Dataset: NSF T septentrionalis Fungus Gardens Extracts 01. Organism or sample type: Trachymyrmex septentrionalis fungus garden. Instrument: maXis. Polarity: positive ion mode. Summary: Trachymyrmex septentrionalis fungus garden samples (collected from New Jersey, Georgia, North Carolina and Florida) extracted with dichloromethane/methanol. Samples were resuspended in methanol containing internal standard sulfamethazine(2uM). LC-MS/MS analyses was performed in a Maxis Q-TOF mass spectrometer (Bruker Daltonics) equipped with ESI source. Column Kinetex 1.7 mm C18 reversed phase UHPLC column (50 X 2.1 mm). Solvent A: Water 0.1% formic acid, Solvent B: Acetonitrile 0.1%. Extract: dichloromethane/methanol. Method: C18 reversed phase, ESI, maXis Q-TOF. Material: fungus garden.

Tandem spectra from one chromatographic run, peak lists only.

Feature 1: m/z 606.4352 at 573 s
{"mz_values": [217.1218,276.1591,304.1497,322.1641,323.1706,388.2845,434.2901,494.2982,546.4091,606.4331], "intensity_values": [6,34,24,100,15,6,25,8,9,26]}

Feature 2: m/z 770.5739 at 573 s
{"mz_values": [184.0736,185.0769,278.2486,290.2498,308.2614,572.5032,573.5032,575.5084,590.5196,591.5374], "intensity_values": [100,7,12,22,10,9,6,6,9,7]}

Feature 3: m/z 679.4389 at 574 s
{"mz_values": [203.1767,239.0905,257.1031,421.3516,439.3561,440.3593,617.4027,619.4102,677.4293,679.4371], "intensity_values": [11,40,13,16,24,12,15,15,28,100]}

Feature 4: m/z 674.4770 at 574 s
{"mz_values": [195.1050,221.0819,237.0746,239.0928,239.2398,240.2394,439.3539,565.3125,575.4990,672.4413], "intensity_values": [16,23,31,89,18,31,31,21,100,35]}

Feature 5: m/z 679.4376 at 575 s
{"mz_values": [237.0762,239.0923,257.1021,313.1719,439.3671,565.2915,617.4005,619.4186,677.4244,679.4346], "intensity_values": [27,68,16,16,54,19,15,18,48,100]}

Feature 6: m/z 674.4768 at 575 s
{"mz_values": [237.0758,239.0945,257.0988,263.2370,439.3577,565.3064,575.5074,576.5186,672.4499,672.6323], "intensity_values": [26,100,25,21,49,26,53,26,21,19]}

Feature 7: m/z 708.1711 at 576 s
{"mz_values": [223.0633,285.0127,287.0041,299.0630,356.0670,357.0654,358.0716,359.0611,361.0247,708.1679], "intensity_values": [21,20,20,22,35,45,33,21,20,100]}

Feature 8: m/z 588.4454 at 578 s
{"mz_values": [177.0536,193.0498,195.0678,211.0661,213.0762,214.0779,229.0699,269.1417,479.2634,586.5321], "intensity_values": [4,7,20,7,100,8,5,3,11,5]}

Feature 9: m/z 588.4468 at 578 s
{"mz_values": [193.0504,194.0605,195.0657,211.0590,212.0634,213.0764,214.0767,267.1226,367.1352,479.2569], "intensity_values": [19,4,23,8,5,100,6,5,6,7]}

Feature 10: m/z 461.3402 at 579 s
{"mz_values": [171.1124,177.0538,197.0181,220.1875,225.0418,267.1978,297.7653,334.8061,344.2441,461.3430], "intensity_values": [10,8,10,10,8,12,8,11,10,100]}

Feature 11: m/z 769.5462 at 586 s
{"mz_values": [184.0731,270.1468,304.1570,316.1542,332.1443,334.1638,335.1708,350.1582,352.1772,421.2545], "intensity_values": [100,19,11,12,11,34,12,16,27,16]}

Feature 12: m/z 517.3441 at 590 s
{"mz_values": [248.0918,251.0472,252.0508,307.1094,308.1065,363.1705,364.1749,365.1765,394.8734,419.2313], "intensity_values": [4,45,8,100,7,89,27,5,6,8]}

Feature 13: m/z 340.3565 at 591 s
{"mz_values": [167.1414,200.1127,203.1766,208.0310,213.0260,253.0790,256.2663,257.2661,338.1926,340.3593], "intensity_values": [6,6,4,5,7,5,24,9,5,100]}

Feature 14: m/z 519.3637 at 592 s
{"mz_values": [217.1586,251.0612,304.3126,307.1103,363.1675,364.1720,407.2425,408.2376,427.3933,519.3683], "intensity_values": [11,10,9,45,67,20,29,10,10,100]}

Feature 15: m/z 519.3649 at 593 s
{"mz_values": [261.1011,277.1040,307.1068,363.1863,407.2389,408.2368,475.3448,516.4700,517.3918,519.3658], "intensity_values": [14,15,81,23,70,18,15,15,20,100]}

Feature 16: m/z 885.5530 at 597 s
{"mz_values": [184.0699,205.2022,217.1018,305.9758,337.1270,381.3147,575.2488,593.2826,827.5855,885.5554], "intensity_values": [6,4,4,4,4,4,5,5,4,100]}

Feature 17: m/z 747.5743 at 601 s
{"mz_values": [195.0065,575.4964,603.5334,604.5281,605.5425,606.5522,633.4335,744.5182,745.5432,747.5726], "intensity_values": [9,14,14,9,21,10,15,9,26,100]}

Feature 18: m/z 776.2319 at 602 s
{"mz_values": [223.0640,285.0099,299.0623,341.0188,355.0704,356.0713,357.0676,359.0283,371.1020,429.0908], "intensity_values": [22,20,47,16,100,35,17,43,19,18]}

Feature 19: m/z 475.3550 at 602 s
{"mz_values": [176.0385,241.1510,251.0539,256.2052,298.2048,360.3342,443.3308,445.3496,473.3589,475.3563], "intensity_values": [2,2,3,2,2,2,12,2,2,100]}

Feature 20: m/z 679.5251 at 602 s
{"mz_values": [191.1469,251.1399,307.2014,335.1973,391.2542,422.2594,465.3247,595.4730,596.4783,676.5175], "intensity_values": [21,21,20,100,48,21,39,61,22,30]}

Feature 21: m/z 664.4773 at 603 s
{"mz_values": [290.2086,324.1355,440.2221,492.3346,506.3467,551.3275,552.3494,553.3609,661.5986,664.4776], "intensity_values": [19,29,19,15,20,23,80,31,19,100]}

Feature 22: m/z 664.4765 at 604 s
{"mz_values": [271.2097,334.2013,336.2172,376.1937,381.2084,492.3275,552.3529,553.3575,554.3572,664.4785], "intensity_values": [14,12,9,9,9,28,63,11,10,100]}

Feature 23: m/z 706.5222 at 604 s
{"mz_values": [264.2656,283.2834,284.2951,301.0592,306.1876,565.5297,594.4089,684.6279,704.4680,706.5215], "intensity_values": [28,31,28,26,24,27,50,24,33,100]}

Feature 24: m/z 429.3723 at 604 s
{"mz_values": [165.0940,177.0902,189.1239,191.1071,205.1191,215.1433,219.1425,233.1556,331.2658,429.3785], "intensity_values": [42,90,34,53,100,38,89,36,28,53]}

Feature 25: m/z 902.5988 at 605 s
{"mz_values": [239.0956,309.1300,310.1484,406.2011,477.3190,593.4463,623.2524,842.5702,843.5839,902.5982], "intensity_values": [9,18,11,15,16,10,29,23,10,100]}

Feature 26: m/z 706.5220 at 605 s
{"mz_values": [252.2674,258.2394,283.2785,299.0550,423.3538,438.2985,594.3960,595.3931,684.6514,706.5176], "intensity_values": [19,19,26,23,19,18,32,25,31,100]}

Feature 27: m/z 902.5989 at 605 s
{"mz_values": [307.1176,309.1347,388.1692,487.2332,623.2724,624.2694,843.5788,899.6070,900.5806,902.5983], "intensity_values": [12,28,10,8,13,19,12,9,12,100]}

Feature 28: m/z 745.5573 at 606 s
{"mz_values": [217.1575,245.2229,300.0659,397.3813,521.3085,575.4901,603.5313,633.4344,743.5694,745.5596], "intensity_values": [7,8,8,7,7,8,9,10,10,100]}

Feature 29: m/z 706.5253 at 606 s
{"mz_values": [284.2863,306.1405,352.1395,423.3570,439.3661,482.2684,550.4118,594.3980,595.4060,706.5287], "intensity_values": [11,14,20,16,11,27,15,60,21,100]}

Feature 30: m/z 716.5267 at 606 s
{"mz_values": [221.0826,265.0679,267.0871,285.0934,341.1624,423.3645,425.2739,575.5042,576.5026,601.5202], "intensity_values": [25,36,52,36,21,16,25,100,41,17]}

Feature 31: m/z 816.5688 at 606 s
{"mz_values": [184.0719,237.1075,265.1071,283.1180,323.1093,362.1580,757.5416,814.5415,815.0432,816.5629], "intensity_values": [16,15,17,46,16,16,21,31,17,100]}

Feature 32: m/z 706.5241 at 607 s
{"mz_values": [193.1255,251.0909,418.2579,482.2698,483.2751,550.4144,594.3977,595.4019,703.5745,706.5254], "intensity_values": [14,16,27,30,19,14,95,42,20,100]}

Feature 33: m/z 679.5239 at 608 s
{"mz_values": [279.1333,335.1952,391.2598,392.2624,423.3597,465.3312,483.3449,521.3950,595.4643,679.5262], "intensity_values": [36,24,100,22,23,42,34,26,31,30]}

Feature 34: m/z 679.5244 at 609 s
{"mz_values": [279.1335,335.1960,353.2046,391.2587,392.2623,409.2688,465.3316,521.4006,595.4623,679.5313], "intensity_values": [44,32,32,100,20,37,58,39,29,34]}

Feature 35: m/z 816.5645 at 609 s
{"mz_values": [283.1187,284.1238,293.1688,320.1507,362.1614,756.5426,757.5367,814.5328,815.0352,816.5616], "intensity_values": [19,8,8,10,9,15,8,18,11,100]}

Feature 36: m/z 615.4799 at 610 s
{"mz_values": [177.0879,178.0905,193.1194,223.0623,241.0707,309.2009,337.2357,339.2859,355.2415,469.3471], "intensity_values": [100,11,65,10,12,41,57,11,11,48]}

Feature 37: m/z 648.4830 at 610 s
{"mz_values": [177.0876,245.1171,265.1815,276.1544,286.1454,287.1477,378.2266,379.2343,406.2157,407.2210], "intensity_values": [40,30,32,30,94,36,100,35,51,28]}

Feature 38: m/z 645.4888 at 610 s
{"mz_values": [177.0915,190.1251,194.1142,245.1156,286.1438,304.1543,337.2337,360.2186,378.2274,406.2278], "intensity_values": [56,38,33,27,50,26,55,32,100,26]}

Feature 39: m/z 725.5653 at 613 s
{"mz_values": [201.1681,228.0815,237.0823,244.1325,246.1495,290.1383,318.1307,336.1447,337.1482,437.3393], "intensity_values": [18,33,27,41,63,31,57,100,20,18]}

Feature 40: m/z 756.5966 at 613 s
{"mz_values": [184.0727,259.2410,276.2685,277.2715,294.2824,300.2878,396.3459,558.5242,559.5267,576.5363], "intensity_values": [32,21,100,20,9,17,20,23,11,9]}

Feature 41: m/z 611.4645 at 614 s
{"mz_values": [195.0698,221.0451,239.0584,299.2336,313.2811,405.3570,423.3614,424.3668,425.3667,609.3317], "intensity_values": [4,6,4,4,5,6,100,21,8,14]}

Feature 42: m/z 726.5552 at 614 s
{"mz_values": [228.0874,246.1504,290.1373,318.1325,336.1426,340.2122,442.2829,452.3388,554.4031,666.5325], "intensity_values": [50,76,62,55,100,87,45,57,85,52]}

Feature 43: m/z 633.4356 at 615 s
{"mz_values": [195.0609,207.1819,211.1016,241.0730,280.2652,521.3164,522.3092,618.6050,631.4793,633.4417], "intensity_values": [13,11,11,26,10,35,17,10,13,100]}

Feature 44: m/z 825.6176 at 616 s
{"mz_values": [260.1736,288.1604,306.1687,332.1471,334.1640,335.1709,352.1759,464.3007,821.5311,825.6093], "intensity_values": [8,9,9,21,100,26,30,8,9,7]}

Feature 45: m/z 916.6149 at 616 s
{"mz_values": [315.1790,360.1775,378.1918,379.1935,621.2687,856.5781,857.5983,913.6827,914.6026,916.6132], "intensity_values": [7,8,15,7,6,5,6,6,20,100]}

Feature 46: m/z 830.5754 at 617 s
{"mz_values": [295.1258,329.2079,334.1652,335.1692,705.4985,718.4535,770.5554,771.5592,828.5602,830.5744], "intensity_values": [6,5,19,9,9,5,17,7,15,100]}

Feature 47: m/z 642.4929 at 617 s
{"mz_values": [193.0492,194.0547,211.0605,212.0634,229.0709,230.0762,314.1909,351.1281,627.5981,639.5711], "intensity_values": [32,10,100,12,52,13,15,7,9,7]}

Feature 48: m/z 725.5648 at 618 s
{"mz_values": [237.0741,244.1330,246.1495,248.1242,290.1358,294.1339,295.1321,312.1401,336.1411,554.4000], "intensity_values": [22,14,16,18,23,100,13,15,36,10]}

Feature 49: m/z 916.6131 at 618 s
{"mz_values": [314.1750,333.1852,378.1925,413.3065,551.2792,589.2496,639.2947,856.5987,914.5906,916.6125], "intensity_values": [6,10,16,7,7,13,9,13,9,100]}

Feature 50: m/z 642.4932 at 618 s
{"mz_values": [184.0596,202.0708,211.0582,213.0786,229.0715,268.1883,296.1851,314.1968,398.3262,627.5980], "intensity_values": [20,69,27,100,63,42,37,43,26,22]}

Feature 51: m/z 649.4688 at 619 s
{"mz_values": [229.0696,286.1462,535.3193,536.3242,537.3350,539.3450,587.4238,589.4391,647.4496,649.4644], "intensity_values": [10,13,6,6,19,9,7,7,42,100]}

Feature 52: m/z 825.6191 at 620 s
{"mz_values": [288.1570,306.1687,307.1737,316.1591,332.1510,334.1648,335.1687,350.1542,352.1772,353.1753], "intensity_values": [18,14,10,15,9,100,31,6,92,9]}

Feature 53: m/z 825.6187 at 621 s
{"mz_values": [288.1579,306.1727,316.1546,332.1492,334.1674,335.1719,350.1601,352.1762,353.1788,473.3051], "intensity_values": [20,25,15,12,100,22,13,74,18,8]}

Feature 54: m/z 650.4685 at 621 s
{"mz_values": [213.0757,214.0788,477.3127,535.3218,537.3380,589.4419,590.4496,647.4462,648.4465,650.4709], "intensity_values": [29,14,13,18,35,37,18,46,35,100]}

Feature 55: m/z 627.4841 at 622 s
{"mz_values": [167.0691,175.1135,175.1439,193.0599,195.0732,211.0592,213.0735,214.0838,337.2318,397.3486], "intensity_values": [14,18,14,24,23,15,100,24,15,14]}

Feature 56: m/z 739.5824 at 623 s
{"mz_values": [244.1343,262.1479,280.1564,290.1386,306.1310,307.1347,308.1497,309.1530,599.5015,600.5134], "intensity_values": [7,8,8,17,10,6,100,14,18,8]}

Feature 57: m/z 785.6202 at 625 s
{"mz_values": [184.0743,185.0742,187.0752,194.9984,308.1472,309.1469,336.1965,599.4886,701.5200,785.6112], "intensity_values": [100,14,8,7,8,7,6,7,8,15]}

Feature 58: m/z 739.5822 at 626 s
{"mz_values": [251.0916,262.1441,280.1569,290.1378,306.1351,308.1488,309.1557,326.1590,599.5002,737.4725], "intensity_values": [26,19,12,17,11,100,17,11,15,86]}

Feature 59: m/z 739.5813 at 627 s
{"mz_values": [244.1309,251.0926,262.1444,280.1530,290.1376,308.1485,309.1526,326.1572,599.5026,737.4772], "intensity_values": [15,15,18,11,20,100,23,10,14,79]}

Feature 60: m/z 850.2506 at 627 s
{"mz_values": [281.0530,285.0082,299.0616,341.0193,355.0697,356.0685,357.0672,359.0271,371.0999,429.0893], "intensity_values": [15,15,38,12,100,27,28,34,22,35]}

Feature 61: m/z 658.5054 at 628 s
{"mz_values": [185.1361,195.0649,225.0783,380.3118,544.3655,545.3669,546.3766,655.5763,656.4879,658.4985], "intensity_values": [11,8,41,8,21,13,29,8,56,100]}

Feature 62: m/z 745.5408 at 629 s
{"mz_values": [251.0903,262.1469,308.1518,633.4127,684.5110,685.5212,742.5228,743.5249,743.5889,745.5414], "intensity_values": [15,6,11,7,26,11,7,11,7,100]}

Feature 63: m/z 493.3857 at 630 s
{"mz_values": [251.0037,251.1218,269.1398,270.1418,363.1604,381.2599,382.2644,383.2598,397.8339,493.3846], "intensity_values": [4,3,30,4,3,100,24,5,3,75]}

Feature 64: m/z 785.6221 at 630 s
{"mz_values": [184.0733,185.0765,187.0762,189.1685,201.1663,225.0925,227.1082,239.1163,251.1084,785.6301], "intensity_values": [100,10,45,9,10,51,11,9,14,46]}

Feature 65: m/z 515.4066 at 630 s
{"mz_values": [483.3805,484.3853,485.4181,515.4066], "intensity_values": [80,29,2,100]}

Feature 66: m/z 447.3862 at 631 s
{"mz_values": [187.1480,199.1504,213.1629,225.1659,241.1933,253.1974,393.3509,394.3503,411.3681,412.3742], "intensity_values": [27,22,28,19,18,35,100,22,22,19]}

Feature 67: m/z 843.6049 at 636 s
{"mz_values": [213.1277,339.1025,395.1657,423.3578,435.2862,579.3657,719.5265,783.5845,784.5943,843.6068], "intensity_values": [8,8,8,9,8,8,10,25,18,100]}

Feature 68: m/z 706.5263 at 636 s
{"mz_values": [265.1778,377.3212,436.2646,438.2802,550.4092,594.3958,595.3983,703.5800,704.6105,706.5257], "intensity_values": [23,21,34,19,29,25,27,19,35,100]}

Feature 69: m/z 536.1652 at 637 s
{"mz_values": [281.0511,282.0570,282.2776,283.0555,299.0621,300.0601,344.9805,345.9739,415.0330,416.0316], "intensity_values": [54,16,23,13,100,45,26,18,28,13]}

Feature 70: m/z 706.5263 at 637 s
{"mz_values": [265.1747,337.2327,377.3178,423.3657,548.3958,550.4003,594.3959,604.4692,704.6158,706.5240], "intensity_values": [29,19,13,17,10,17,24,14,42,100]}

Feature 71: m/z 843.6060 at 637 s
{"mz_values": [236.1010,305.1469,337.0942,389.3167,390.2731,704.6129,720.5112,783.5729,784.5971,843.6136], "intensity_values": [12,15,15,12,11,12,13,12,18,100]}

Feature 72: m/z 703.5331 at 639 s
{"mz_values": [177.0890,178.0892,193.1180,265.1746,337.2372,355.0738,359.0330,438.2836,589.5165,594.3982], "intensity_values": [100,17,24,90,44,22,19,29,24,31]}

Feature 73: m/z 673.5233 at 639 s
{"mz_values": [177.0888,194.1212,265.1774,337.2335,407.3748,425.3167,497.3862,575.5066,576.4884,673.5260], "intensity_values": [79,16,84,100,17,32,32,20,19,23]}

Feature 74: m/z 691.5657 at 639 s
{"mz_values": [175.1460,299.2434,327.2717,403.3321,421.3466,423.3616,424.3665,439.3664,575.5013,576.4988], "intensity_values": [12,6,8,9,100,73,31,11,32,7]}

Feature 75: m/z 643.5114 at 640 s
{"mz_values": [177.0890,178.0910,193.1190,194.1198,209.1529,337.2342,338.2427,405.3599,497.3873,498.3948], "intensity_values": [82,13,76,10,14,100,15,9,42,14]}

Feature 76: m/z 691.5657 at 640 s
{"mz_values": [175.1475,215.1420,327.2682,403.3357,421.3447,423.3599,424.3660,439.3553,575.5061,576.5060], "intensity_values": [7,8,8,17,100,94,20,11,18,8]}

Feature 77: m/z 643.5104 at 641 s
{"mz_values": [177.0890,193.1199,194.1230,265.1786,315.3210,337.2352,338.2318,353.2666,497.3786,498.3781], "intensity_values": [100,82,7,18,4,98,24,16,49,27]}

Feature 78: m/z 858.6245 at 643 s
{"mz_values": [247.0963,293.1741,309.1011,311.1111,312.1241,324.1830,328.1669,579.4297,585.4230,858.6127], "intensity_values": [25,37,44,100,17,17,19,19,18,41]}

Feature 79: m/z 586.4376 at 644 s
{"mz_values": [324.2117,362.1900,418.2519,419.2508,474.3135,475.3160,476.3102,530.3716,531.3782,586.4377], "intensity_values": [5,9,28,11,100,33,4,17,8,4]}

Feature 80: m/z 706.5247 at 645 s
{"mz_values": [437.3416,438.3409,474.3211,475.3191,482.2704,530.3771,548.3912,594.3948,595.3993,706.5278], "intensity_values": [27,24,15,14,16,14,16,26,12,100]}

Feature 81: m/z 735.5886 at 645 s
{"mz_values": [279.1334,391.2601,392.2684,409.2721,521.4006,593.5616,651.5251,732.5674,733.5867,735.5875], "intensity_values": [25,100,25,15,20,22,41,12,21,27]}

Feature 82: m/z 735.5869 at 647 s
{"mz_values": [251.1404,363.2608,391.2599,392.2588,409.2661,493.3921,521.3978,623.4830,732.4272,735.5803], "intensity_values": [11,11,100,41,23,11,25,11,17,22]}

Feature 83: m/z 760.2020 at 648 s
{"mz_values": [184.0730,223.0672,225.0447,297.0844,299.0606,355.0667,356.0772,371.0973,373.0793,429.0876], "intensity_values": [100,47,54,22,62,59,22,28,25,20]}

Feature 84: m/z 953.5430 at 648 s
{"mz_values": [471.2322,563.2282,564.2299,565.2285,619.2785,619.3168,620.2889,675.3652,731.4190,732.4204], "intensity_values": [16,100,28,18,59,22,34,22,36,28]}

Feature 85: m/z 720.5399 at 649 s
{"mz_values": [294.1626,452.2921,494.4117,564.4260,565.4293,577.5212,608.4108,660.5254,718.5713,720.5419], "intensity_values": [16,19,19,21,15,34,27,15,20,100]}

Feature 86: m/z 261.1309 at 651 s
{"mz_values": [186.0505,232.1362,261.1324], "intensity_values": [5,12,100]}

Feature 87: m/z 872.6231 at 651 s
{"mz_values": [187.0740,279.1194,304.1752,317.1594,363.1632,397.1826,533.2576,579.4654,870.6069,872.6257], "intensity_values": [13,9,13,11,12,9,9,13,14,100]}

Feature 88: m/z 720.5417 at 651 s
{"mz_values": [324.1454,390.2657,436.2748,496.2947,548.3900,608.4138,609.4151,717.5767,718.5914,720.5404], "intensity_values": [9,7,9,8,8,34,18,10,12,100]}

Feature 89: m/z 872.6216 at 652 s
{"mz_values": [293.1088,318.1346,323.1129,325.1302,362.1621,784.9808,809.6085,812.6162,870.6073,872.6170], "intensity_values": [7,6,9,10,7,7,8,9,21,100]}

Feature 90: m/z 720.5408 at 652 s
{"mz_values": [436.2700,496.2808,497.2950,608.4155,609.4116,609.4415,610.4073,717.5916,718.5740,720.5390], "intensity_values": [21,16,7,59,9,11,6,18,20,100]}

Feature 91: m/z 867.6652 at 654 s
{"mz_values": [316.1568,317.1728,334.1564,344.1456,360.1418,362.1574,363.1688,380.1596,555.0296,593.2829], "intensity_values": [29,32,39,29,34,84,42,100,47,43]}

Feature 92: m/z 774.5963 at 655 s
{"mz_values": [219.1733,265.0705,267.0860,341.1573,355.0708,356.0789,511.3519,512.3655,555.4171,718.5327], "intensity_values": [23,33,100,22,23,18,66,85,24,18]}

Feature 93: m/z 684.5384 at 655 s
{"mz_values": [177.0587,195.0663,211.0625,211.0786,221.0440,221.0701,239.0579,240.0611,257.0649,639.4921], "intensity_values": [11,19,9,9,16,9,100,34,15,10]}

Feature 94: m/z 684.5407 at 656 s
{"mz_values": [193.0471,195.0689,221.0439,235.0918,239.0554,240.0533,258.0706,295.1173,411.3589,497.2795], "intensity_values": [5,10,32,5,100,15,6,16,5,4]}

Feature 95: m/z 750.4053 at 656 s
{"mz_values": [265.0647,408.3167,423.3520,709.3814,710.3820,711.3776,712.3885,713.3978,728.9924,748.5325], "intensity_values": [2,3,4,100,37,50,15,3,2,2]}

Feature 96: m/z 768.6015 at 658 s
{"mz_values": [210.0752,278.1372,304.1179,322.1312,350.1925,368.2093,391.2874,424.2674,442.2774,480.3311], "intensity_values": [27,100,49,76,50,22,23,60,25,27]}

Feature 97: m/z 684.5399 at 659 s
{"mz_values": [195.0662,197.0815,221.0478,223.0614,239.0577,240.0639,241.0700,257.0665,295.1182,297.1362], "intensity_values": [37,27,68,40,100,15,83,11,11,13]}

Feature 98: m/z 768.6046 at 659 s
{"mz_values": [250.1452,276.1240,278.1371,279.1413,294.1300,304.1172,312.1414,322.1265,334.2002,424.2675], "intensity_values": [28,30,66,36,46,62,26,100,32,55]}

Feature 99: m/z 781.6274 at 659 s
{"mz_values": [184.0733,244.1310,246.1480,290.1381,316.1172,318.1311,334.1281,336.1447,392.2063,597.4761], "intensity_values": [100,21,34,71,27,38,31,94,33,26]}

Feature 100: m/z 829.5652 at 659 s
{"mz_values": [215.1413,219.1801,295.2646,327.2894,359.1226,423.3557,535.2538,715.4503,795.6663,829.5554], "intensity_values": [11,11,16,12,12,18,13,14,11,100]}
